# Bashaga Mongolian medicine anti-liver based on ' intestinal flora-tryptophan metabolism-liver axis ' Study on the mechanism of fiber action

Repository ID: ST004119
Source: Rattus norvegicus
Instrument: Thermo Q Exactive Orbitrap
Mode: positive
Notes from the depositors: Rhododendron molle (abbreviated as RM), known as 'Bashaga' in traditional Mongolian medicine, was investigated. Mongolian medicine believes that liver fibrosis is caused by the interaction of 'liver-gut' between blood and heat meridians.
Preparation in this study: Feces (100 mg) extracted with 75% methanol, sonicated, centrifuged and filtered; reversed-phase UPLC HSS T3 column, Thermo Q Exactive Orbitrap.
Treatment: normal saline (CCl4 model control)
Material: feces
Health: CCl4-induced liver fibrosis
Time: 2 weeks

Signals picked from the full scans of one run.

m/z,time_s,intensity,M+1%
322.274,482,9.3e5,-
217.159,482,2.0e5,-
395.241,482,1.7e5,-
464.346,482,1.6e5,-
418.772,482,1.3e5,-
542.390,484,1.0e6,-
481.293,484,8.6e5,27
717.396,484,6.6e5,49
306.279,484,5.5e5,-
478.293,484,5.3e5,35
501.356,484,4.5e5,36
631.359,484,3.4e5,-
739.378,484,2.0e5,-
469.330,484,1.7e5,-
131.156,484,1.7e5,-
614.412,484,1.6e5,-
267.232,484,1.4e5,-
605.314,484,1.2e5,-
409.332,486,2.0e6,26
144.982,486,1.5e6,6
484.343,486,8.7e5,-
391.321,486,6.4e5,-
391.336,486,5.0e5,-
453.319,486,4.6e5,-
225.091,486,4.2e5,-
203.107,486,2.5e5,-
209.096,486,2.5e5,-
163.076,486,1.6e5,-
100.013,486,1.5e5,-
427.282,488,1.5e6,-
138.996,488,1.1e6,-
152.995,488,1.1e6,-
357.279,488,1.1e6,20
498.364,488,1.0e6,-
548.372,488,6.2e5,34
371.295,488,3.4e5,-
167.982,488,3.3e5,-
355.263,488,3.3e5,-
132.035,488,3.2e5,-
163.991,488,3.1e5,-
155.991,488,3.0e5,-
179.986,488,2.4e5,-
485.326,488,2.3e5,-
193.007,488,2.3e5,-
391.284,488,2.2e5,-
111.969,488,2.0e5,-
601.334,488,1.8e5,-
431.352,488,1.5e5,-
461.363,488,1.4e5,-
443.353,490,1.5e6,33
497.324,490,1.1e6,39
209.190,490,5.5e5,-
148.133,490,5.3e5,-
508.377,490,4.7e5,45
407.331,490,4.1e5,-
201.235,490,2.8e5,-
403.285,490,2.4e5,-
413.378,490,1.8e5,-
118.087,490,1.7e5,-
157.989,490,1.5e5,-
326.378,490,1.4e5,-
454.338,493,1.4e6,-
421.347,493,1.1e6,30
146.060,493,5.4e5,-
192.066,493,3.6e5,-
284.911,493,2.9e5,-
481.330,493,2.3e5,-
316.183,493,2.2e5,-
145.981,493,1.6e5,-
381.315,493,1.5e5,-
157.994,493,1.3e5,-
349.235,495,1.1e6,20
383.295,495,1.1e6,-
774.485,495,7.1e5,48
363.290,495,5.7e5,-
747.442,495,3.9e5,43
359.279,495,3.2e5,-
374.727,495,2.9e5,-
198.017,495,2.8e5,-
844.490,495,2.5e5,-
453.358,495,2.3e5,-
760.505,495,2.2e5,-
216.232,495,1.4e5,-
632.362,495,1.3e5,-
335.258,495,1.3e5,-
410.312,497,1.6e6,-
423.326,497,1.5e6,34
387.290,497,7.7e5,-
369.279,497,7.4e5,-
177.164,497,7.1e5,-
478.362,497,6.2e5,-
247.169,497,3.1e5,-
399.272,497,3.0e5,-
471.347,497,2.7e5,-
130.154,497,2.4e5,-
454.364,497,1.2e5,-
407.316,497,1.2e5,-
285.279,499,6.0e5,-
355.285,499,3.5e5,-
395.277,499,3.1e5,-
